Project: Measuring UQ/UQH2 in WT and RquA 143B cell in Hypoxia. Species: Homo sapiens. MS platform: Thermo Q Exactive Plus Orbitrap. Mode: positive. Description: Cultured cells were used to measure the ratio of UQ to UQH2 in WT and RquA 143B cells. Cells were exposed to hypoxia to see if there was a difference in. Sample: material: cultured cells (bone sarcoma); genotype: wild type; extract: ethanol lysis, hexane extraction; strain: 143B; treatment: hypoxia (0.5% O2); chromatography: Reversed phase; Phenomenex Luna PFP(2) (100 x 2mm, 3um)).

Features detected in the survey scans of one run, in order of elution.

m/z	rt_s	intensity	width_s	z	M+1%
877.559	45	1.0e5	4	-	-
902.824	45	9.8e4	2	-	-
944.544	45	9.3e4	5	-	-
832.821	45	9.1e4	4	-	-
941.828	45	7.6e4	3	-	-
875.798	45	7.2e4	2	-	-
764.518	45	6.5e4	2	-	-
948.505	45	4.5e4	1	-	-
937.831	45	4.3e4	1	-	-
981.873	45	4.1e4	1	-	-
890.798	45	4.0e4	5	-	-
788.949	45	3.9e4	1	-	-
971.326	45	3.9e4	1	-	-
880.817	45	1.7e5	2	-	-
744.845	45	1.0e5	2	-	-
977.784	45	9.7e4	2	1	77
833.579	45	8.9e4	3	-	-
983.332	45	8.7e4	2	-	-
775.595	45	8.1e4	1	-	-
862.590	45	7.0e4	1	-	-
860.621	45	6.7e4	1	-	-
841.807	45	6.3e4	1	-	-
820.504	45	6.1e4	7	-	-
876.824	45	5.8e4	2	-	-
807.806	45	5.7e4	2	-	-
808.836	45	4.7e4	2	-	-
714.812	45	4.4e4	2	-	-
967.807	45	4.0e4	4	-	-
890.571	45	4.0e4	3	-	-
899.814	45	3.8e4	4	-	-
916.779	45	1.5e5	4	1	39
710.823	45	1.5e5	1	-	-
822.604	45	1.4e5	3	-	-
812.825	45	1.3e5	2	-	-
984.767	45	1.3e5	4	1	50
909.790	45	1.0e5	2	1	66
973.494	45	9.5e4	3	1	46
676.865	45	7.4e4	3	-	-
856.598	45	7.3e4	5	-	-
608.877	45	7.2e4	3	-	-
705.512	45	7.0e4	1	-	-
931.795	45	5.7e4	2	-	-
701.509	45	5.1e4	5	-	-
731.552	45	5.0e4	2	-	-
889.360	45	4.7e4	1	-	-
991.320	45	4.6e4	2	-	-
975.507	45	4.5e4	3	-	-
999.515	45	4.4e4	3	-	-
845.927	45	4.1e4	1	-	-
907.527	45	1.1e5	7	-	-
943.797	45	9.2e4	2	1	72
986.520	45	7.5e4	4	-	-
902.570	45	6.3e4	5	-	-
911.542	45	4.7e4	3	-	-
727.517	45	1.2e5	4	-	-
877.568	45	1.0e5	2	-	-
868.829	45	6.3e4	1	-	-
968.818	45	6.0e4	1	-	-
957.338	45	5.5e4	2	-	-
739.826	45	4.2e4	1	-	-
946.557	45	1.6e5	5	1	51
888.788	45	1.4e5	3	-	-
892.530	45	8.4e4	7	1	46
920.557	45	7.9e4	3	-	-
735.933	45	7.9e4	4	-	-
910.804	45	6.4e4	1	-	-
858.556	45	6.4e4	3	-	-
821.626	45	6.4e4	5	-	-
881.337	45	5.7e4	1	-	-
803.555	45	4.6e4	3	1	72
713.817	45	4.5e4	3	-	-
939.895	45	4.3e4	1	-	-
987.793	45	3.8e4	3	-	-
956.779	46	1.4e5	3	-	-
820.801	46	1.0e5	3	-	-
667.942	46	9.4e4	4	-	-
803.938	46	6.6e4	4	-	-
862.601	46	4.7e4	3	-	-
960.513	46	4.5e4	4	-	-
859.536	46	3.9e4	1	-	-
787.829	46	1.5e5	2	-	-
944.829	46	6.5e4	1	-	-
871.912	46	5.7e4	3	-	-
781.795	46	4.2e4	2	-	-
883.802	46	4.1e4	1	-	-
842.812	46	3.9e4	3	-	-
744.854	46	6.4e4	1	-	-
881.520	46	4.5e4	4	-	-
838.553	46	9.2e4	4	-	-
918.800	46	5.1e4	3	-	-
957.778	46	4.7e4	1	-	-
953.816	46	4.1e4	4	-	-
962.496	46	3.9e4	1	-	-
884.795	46	3.9e4	2	-	-
965.310	46	3.9e4	3	-	-
710.810	46	1.6e5	4	-	-
803.562	46	4.4e4	5	-	-
856.806	46	1.3e5	3	1	22
773.529	46	1.2e5	6	-	-
862.782	46	1.0e5	3	-	-
728.789	46	9.4e4	4	-	-
752.798	46	8.3e4	3	-	-
932.763	46	7.5e4	3	-	-
919.532	46	6.4e4	3	-	-
709.814	46	4.2e4	3	-	-
889.820	46	4.0e4	3	-	-
930.758	46	1.1e5	3	-	-
874.557	46	5.4e4	3	-	-
837.554	47	1.4e5	1	-	-
796.784	47	7.2e4	4	-	-
998.754	47	6.3e4	4	-	-
954.750	47	1.6e5	4	-	-
928.744	47	1.1e5	3	-	-
736.810	47	1.1e5	2	-	-
973.528	47	8.6e4	2	-	-
864.774	47	7.4e4	3	1	32
803.783	47	7.0e4	2	-	-
828.565	47	6.0e4	5	-	-
981.765	47	5.2e4	2	-	-
893.524	47	4.5e4	3	-	-
777.787	47	4.1e4	3	-	-
642.238	47	4.1e4	2	-	-
926.504	47	4.0e4	3	-	-
904.772	47	4.0e4	3	-	-
642.818	47	1.7e5	4	-	-
886.767	47	1.6e5	4	1	16
860.763	47	1.2e5	3	-	-
660.802	47	1.1e5	4	1	16
800.558	47	1.1e5	5	-	-
905.540	47	1.1e5	2	-	-
996.730	47	7.7e4	3	-	-
848.540	47	6.3e4	7	-	-
764.520	47	5.8e4	4	-	-
948.488	47	5.4e4	3	-	-
946.747	47	5.0e4	2	-	-
878.757	47	3.9e4	3	-	-
925.783	47	3.7e4	2	-	-
813.546	47	4.5e4	5	-	-
600.828	47	1.1e5	3	-	-
794.782	47	7.3e4	2	-	-
972.760	47	6.3e4	4	-	-
880.515	47	6.1e4	6	-	-
881.490	47	4.2e4	1	-	-
735.803	47	6.8e4	3	-	-
822.616	47	1.0e5	3	-	-
894.549	47	7.3e4	6	-	-
902.746	47	6.9e4	3	-	-
970.728	47	6.9e4	2	-	-
947.530	47	6.8e4	1	-	-
700.770	47	4.5e4	3	-	-
641.826	47	4.5e4	4	-	-
724.783	48	1.5e5	3	1	12
948.509	48	6.1e4	1	-	-
962.518	48	5.4e4	4	-	-
944.731	48	5.3e4	2	-	-
656.797	48	1.8e5	3	-	-
792.759	48	1.0e5	1	-	-
766.764	48	7.3e4	2	-	-
920.528	48	7.5e4	2	-	-
658.791	48	8.6e4	3	-	-
866.528	48	6.8e4	5	-	-
834.757	48	6.3e4	3	-	-
944.562	48	5.4e4	1	-	-
988.508	48	5.0e4	4	-	-
632.783	48	4.8e4	3	-	-
676.777	48	4.5e4	2	-	-
993.579	48	4.4e4	2	1	45
698.773	48	8.8e4	3	1	11
876.739	48	4.9e4	3	-	-
887.575	48	4.5e4	2	-	-
630.788	48	9.6e4	3	-	-
672.770	48	7.8e4	2	-	-
740.746	48	5.0e4	2	-	-
808.745	48	5.0e4	2	-	-
646.757	48	3.8e4	2	-	-
604.784	49	6.9e4	3	-	-
933.549	49	6.4e4	6	-	-
674.768	49	4.8e4	3	-	-
925.508	49	4.3e4	2	-	-
608.792	49	4.3e4	3	-	-
606.776	49	3.9e4	2	-	-
807.556	49	5.6e4	1	-	-
647.459	49	9.9e4	1	1	48
868.545	49	5.3e4	2	-	-
949.546	49	8.9e4	2	1	56
680.485	49	5.8e4	2	1	44
700.509	49	7.7e4	1	-	-
840.523	49	7.3e4	2	-	-
867.528	49	4.0e4	3	-	-
928.636	49	5.3e4	2	1	47
842.508	49	4.0e4	1	-	-
807.533	50	5.9e4	1	-	-
905.514	50	1.4e5	3	1	49
925.518	50	7.4e4	4	1	60
889.547	50	5.6e4	2	-	-
901.510	50	4.0e4	2	-	-
828.602	50	5.8e4	1	-	-
889.555	50	4.9e4	1	-	-
853.644	50	4.9e4	3	-	-
885.583	50	1.2e5	1	-	-
854.662	50	7.9e4	1	-	-
855.652	50	4.2e4	1	-	-
823.667	50	7.5e4	2	-	-
870.650	50	6.7e4	1	-	-
908.691	50	4.9e4	1	-	-
856.664	51	1.5e5	1	1	55
896.655	51	1.4e5	2	1	62
924.680	51	1.3e5	2	1	53
849.702	51	8.1e4	2	-	-
922.669	51	7.1e4	1	1	59
861.487	51	1.4e5	2	1	53
837.658	51	9.3e4	2	-	-
779.572	51	4.3e4	2	-	-
606.544	52	3.9e4	3	-	-
862.634	52	3.9e4	4	-	-
764.598	52	1.0e5	2	-	-
845.504	52	4.4e4	3	-	-
789.473	52	1.5e5	2	-	-
817.454	52	8.3e4	1	-	-
888.558	52	6.8e4	3	-	-
860.616	52	5.7e4	2	1	54
807.582	53	7.7e4	2	-	-
854.541	53	6.0e4	3	-	-
863.530	53	3.9e4	2	-	-
856.582	53	7.1e4	2	-	-
841.709	53	4.5e4	2	-	-
604.528	53	8.5e4	8	-	-
746.325	53	5.7e4	1	-	-
878.531	53	4.3e4	1	-	-
604.615	54	5.5e4	1	-	-
861.501	54	3.8e4	4	-	-
700.527	54	1.3e5	11	-	-
651.534	54	1.1e5	11	-	-
862.656	54	5.8e4	2	-	-
910.541	54	5.0e4	7	-	-
863.545	54	4.9e4	1	-	-
889.543	54	4.1e4	1	-	-
647.451	54	1.6e5	4	1	43
681.492	54	5.1e4	1	-	-
872.554	54	3.9e4	3	-	-
729.417	54	1.2e5	2	1	29
831.578	54	4.6e4	1	-	-
805.561	54	4.0e4	4	-	-
713.443	55	1.3e5	2	1	27
888.547	55	9.6e4	7	-	-
847.527	55	5.2e4	23	-	-
848.645	55	5.8e4	2	-	-
831.559	55	5.4e4	3	-	-
767.559	55	1.1e5	5	-	-
830.575	55	9.9e4	31	-	-
755.547	55	8.2e4	4	-	-
674.514	55	4.3e4	7	-	-
765.597	55	5.4e4	3	-	-
685.389	56	1.5e5	2	1	37
889.556	56	4.9e4	7	-	-
848.511	56	4.0e4	2	-	-
881.591	56	3.7e4	7	-	-
904.594	56	1.6e5	19	-	-
887.565	56	1.3e5	11	-	-
717.571	56	7.1e4	19	-	-
648.448	56	5.0e4	3	-	-
851.489	56	4.1e4	1	-	-
669.420	56	1.5e5	2	1	38
722.472	56	1.1e5	2	1	46
717.563	56	6.6e4	2	-	-
833.587	56	6.1e4	5	-	-
941.487	56	4.0e4	7	-	-
767.552	56	1.1e5	1	-	-
864.666	56	7.5e4	2	-	-
720.855	56	4.6e4	31	-	-
882.452	56	3.8e4	2	-	-
909.552	56	5.5e4	8	-	-
854.584	57	4.4e4	2	-	-
862.653	57	6.9e4	1	-	-
849.650	57	5.0e4	3	-	-
846.515	57	9.6e4	28	-	-
905.602	57	8.9e4	16	-	-
826.583	57	5.8e4	4	-	-
652.539	57	5.5e4	14	-	-
765.594	57	5.3e4	1	-	-
860.618	57	7.7e4	7	1	50
746.886	57	6.4e4	2	-	-
637.501	57	4.2e4	27	-	-
604.413	57	4.1e4	2	-	-
741.550	57	1.3e5	5	-	-
878.521	57	4.6e4	7	1	72
906.594	57	4.5e4	4	-	-
625.393	57	1.5e5	2	1	35
803.553	57	4.0e4	4	-	-
746.323	57	7.6e4	2	-	-
868.490	57	4.0e4	3	-	-
641.365	58	1.5e5	2	1	39
603.412	58	1.1e5	2	-	-
805.556	58	5.5e4	8	-	-
857.582	58	4.8e4	6	-	-
862.630	58	5.3e4	1	-	-
701.527	58	6.3e4	11	-	-
885.550	58	5.1e4	9	-	-
865.645	58	4.1e4	9	-	-
824.637	58	7.6e4	5	-	-
680.500	58	5.8e4	1	-	-
906.595	58	4.4e4	4	-	-
716.556	58	1.6e5	36	-	-
779.563	58	5.9e4	6	-	-
886.521	58	5.3e4	4	-	-
695.566	58	4.5e4	24	-	-
685.397	59	4.2e4	1	-	-
880.606	59	7.4e4	11	-	-
634.413	59	1.6e5	3	1	43
824.654	59	9.3e4	2	-	-
720.327	59	4.6e4	22	-	-
888.554	59	8.7e4	1	-	-
741.541	59	1.1e5	4	-	-
694.567	59	1.7e5	29	-	-
824.661	59	8.5e4	2	-	-
856.595	59	7.2e4	11	-	-
688.522	59	1.5e5	5	-	-
739.545	59	1.2e5	20	-	-
863.536	59	3.7e4	1	-	-
864.669	60	7.2e4	4	-	-
889.558	60	4.3e4	2	-	-
781.053	60	4.1e4	4	-	-
746.888	60	6.5e4	1	-	-
849.653	60	5.2e4	3	-	-
802.585	60	5.0e4	1	-	-
886.529	61	4.4e4	4	-	-
604.616	61	1.3e5	1	-	-
601.523	61	8.9e4	1	-	-
689.532	62	6.4e4	7	-	-
662.518	62	5.9e4	14	-	-
680.490	62	1.6e5	2	1	43
625.394	62	8.1e4	1	-	-
641.365	62	8.1e4	1	-	-
669.423	62	5.2e4	1	1	57
850.489	62	6.0e4	10	-	-
831.563	62	5.1e4	5	-	-
825.651	62	3.8e4	3	-	-
779.562	62	6.1e4	10	-	-
826.585	62	3.9e4	1	-	-
804.567	62	8.1e4	13	-	-
888.537	62	7.0e4	2	-	-
858.458	62	5.5e4	22	-	-
849.657	62	4.7e4	4	-	-
802.685	62	4.4e4	2	-	-
610.186	62	3.8e4	7	1	48
842.716	62	4.5e4	14	-	-
878.517	63	4.3e4	2	-	-
862.654	63	7.4e4	6	-	-
601.461	63	5.1e4	1	-	-
600.469	63	1.4e5	4	-	-
636.498	63	8.9e4	23	-	-
868.483	63	3.8e4	2	-	-
644.495	63	1.2e5	4	1	38
852.479	63	5.1e4	3	-	-
888.538	63	6.7e4	6	-	-
802.593	63	5.2e4	1	-	-
860.491	63	4.6e4	1	-	-
634.456	64	7.1e4	4	-	-
880.607	64	5.7e4	4	-	-
708.555	64	4.8e4	2	-	-
625.519	64	4.7e4	17	-	-
844.522	64	3.8e4	1	-	-
760.877	65	5.5e4	1	-	-
856.598	65	7.4e4	15	-	-
765.593	65	6.5e4	1	-	-
878.527	65	4.0e4	1	-	-
601.460	65	5.1e4	2	-	-
852.501	65	4.7e4	10	-	-
889.559	65	4.6e4	6	-	-
600.368	65	4.2e4	3	-	-
862.654	65	6.5e4	2	-	-
746.387	65	7.4e4	1	-	-
886.525	65	4.3e4	15	-	-
747.329	65	4.2e4	4	-	-
825.653	66	3.8e4	3	-	-
802.669	66	4.3e4	1	-	-
860.490	66	4.2e4	2	-	-
760.054	66	4.2e4	8	-	-
804.561	66	7.0e4	3	-	-
862.629	66	5.4e4	1	-	-
831.556	67	3.9e4	1	-	-
765.593	67	6.1e4	2	-	-
889.543	67	4.4e4	3	-	-
702.538	68	1.1e5	6	-	-
840.666	68	9.8e4	15	-	-
805.557	68	5.5e4	16	-	-
885.544	68	3.7e4	7	-	-
860.623	68	6.2e4	11	-	-
708.547	68	4.9e4	6	-	-
860.492	68	4.2e4	1	-	-
760.468	68	1.3e5	1	-	-
852.492	68	5.6e4	1	-	-
868.481	68	5.3e4	4	1	63
768.266	68	4.8e4	20	-	-
878.522	68	4.5e4	9	-	-
844.520	68	3.9e4	1	-	-
746.326	69	8.3e4	20	-	-
826.625	69	3.8e4	2	-	-
880.611	69	5.8e4	1	-	-
624.295	69	4.0e4	5	-	-
